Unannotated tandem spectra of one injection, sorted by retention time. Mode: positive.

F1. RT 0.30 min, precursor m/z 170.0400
88.9527(12),
100.0244(20),
105.0033(8),
110.0087(10),
118.0350(15),
119.0300(22),
128.0193(100),
129.0208(25),
130.0167(12),
137.0405(11),
146.0299(34),
147.0244(39),
149.0081(8),
165.0358(10)

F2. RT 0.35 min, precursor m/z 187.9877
56.9653(44),
84.9599(100),
100.9909(22),
102.9704(20),
105.0035(14),
118.9674(15),
119.0014(15),
119.9753(28),
120.9813(14),
128.0193(32),
146.0298(16),
146.9961(14),
165.0070(56),
183.0180(21)

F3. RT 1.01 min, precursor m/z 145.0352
56.9653(4),
84.9599(100),
97.0078(6),
102.9703(23),
120.9809(11),
121.9663(5),
122.0193(68)

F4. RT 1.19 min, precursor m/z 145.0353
56.9653(4),
84.9598(100),
97.0077(4),
99.0440(5),
102.9703(25),
120.9809(12),
121.9662(5),
122.0193(62)

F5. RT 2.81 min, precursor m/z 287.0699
56.9653(7),
74.0967(14),
223.0284(9),
240.9095(11),
241.0384(100),
259.0489(54)

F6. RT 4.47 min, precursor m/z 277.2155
67.0547(32),
71.0860(31),
79.0546(37),
81.0701(48),
93.0700(67),
95.0857(38),
99.0807(22),
107.0856(46),
121.1016(42),
135.1168(52),
179.1431(61),
219.1746(46),
235.1697(22),
277.2137(100)

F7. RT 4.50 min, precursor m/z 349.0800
151.0756(7),
199.0161(7),
257.1172(6),
261.0677(13),
278.0338(8),
285.1117(6),
289.0627(27),
291.2294(10),
293.0579(55),
317.0576(14),
318.0654(7),
321.0891(37),
334.0604(11),
349.0845(100)

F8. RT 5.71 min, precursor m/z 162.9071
105.0335(4),
121.0163(84),
121.0763(5),
122.0715(23),
122.0969(4),
123.0791(11),
135.0913(4),
139.0269(100)

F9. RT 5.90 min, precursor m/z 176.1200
69.0341(3),
87.0444(4),
94.0653(3),
102.0408(3),
108.0564(3),
133.0766(4),
134.0721(6),
135.0921(6),
136.0879(5),
148.0871(5),
153.9371(4),
158.0713(5),
159.0673(4),
176.1183(100)

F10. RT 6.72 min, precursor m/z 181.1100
57.9353(5),
98.9613(9),
116.9721(100),
139.9881(66),
140.9961(11),
164.0823(7)

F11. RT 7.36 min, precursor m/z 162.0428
90.9766(8),
121.0163(86),
121.0760(7),
122.0840(6),
139.0270(95),
162.0430(100)

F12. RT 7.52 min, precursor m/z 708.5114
57.0704(13),
101.8821(7),
142.1556(5),
273.9073(6),
370.6970(7),
383.1424(38),
439.2056(59),
456.7424(6),
462.5655(7),
495.2661(100),
551.3291(48),
607.3961(43),
633.4519(8),
663.4511(25)

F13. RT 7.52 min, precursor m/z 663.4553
57.0705(18),
90.9767(8),
191.1158(4),
327.0779(25),
383.1412(47),
439.2044(74),
440.2059(8),
495.2676(100),
496.2744(6),
551.3281(49),
607.3919(22)

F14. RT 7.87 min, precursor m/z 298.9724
87.0440(5),
90.9768(40),
135.0038(4),
162.9981(100),
184.8891(30),
230.9866(5)

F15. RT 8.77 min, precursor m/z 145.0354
56.9653(4),
62.9295(7),
84.9599(100),
97.0078(4),
102.9704(24),
116.9721(5),
118.9675(6),
120.9810(11),
121.9663(41),
122.0194(56)

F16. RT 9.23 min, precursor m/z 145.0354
84.9599(100),
97.0078(5),
99.0442(4),
102.9704(25),
120.9810(12),
121.9664(13),
122.0194(59)

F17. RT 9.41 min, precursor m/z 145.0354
56.9653(4),
84.9599(100),
97.0078(5),
99.0442(5),
102.9704(25),
120.9810(11),
121.9664(10),
122.0194(58)

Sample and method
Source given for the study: environmental samples
Instrument: Q Exactive
Preparation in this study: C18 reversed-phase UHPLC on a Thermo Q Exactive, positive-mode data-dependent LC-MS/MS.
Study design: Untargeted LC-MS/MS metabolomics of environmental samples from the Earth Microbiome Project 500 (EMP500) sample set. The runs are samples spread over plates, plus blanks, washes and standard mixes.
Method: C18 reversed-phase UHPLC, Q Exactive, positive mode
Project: EMP 500 Metabolomics
Keywords: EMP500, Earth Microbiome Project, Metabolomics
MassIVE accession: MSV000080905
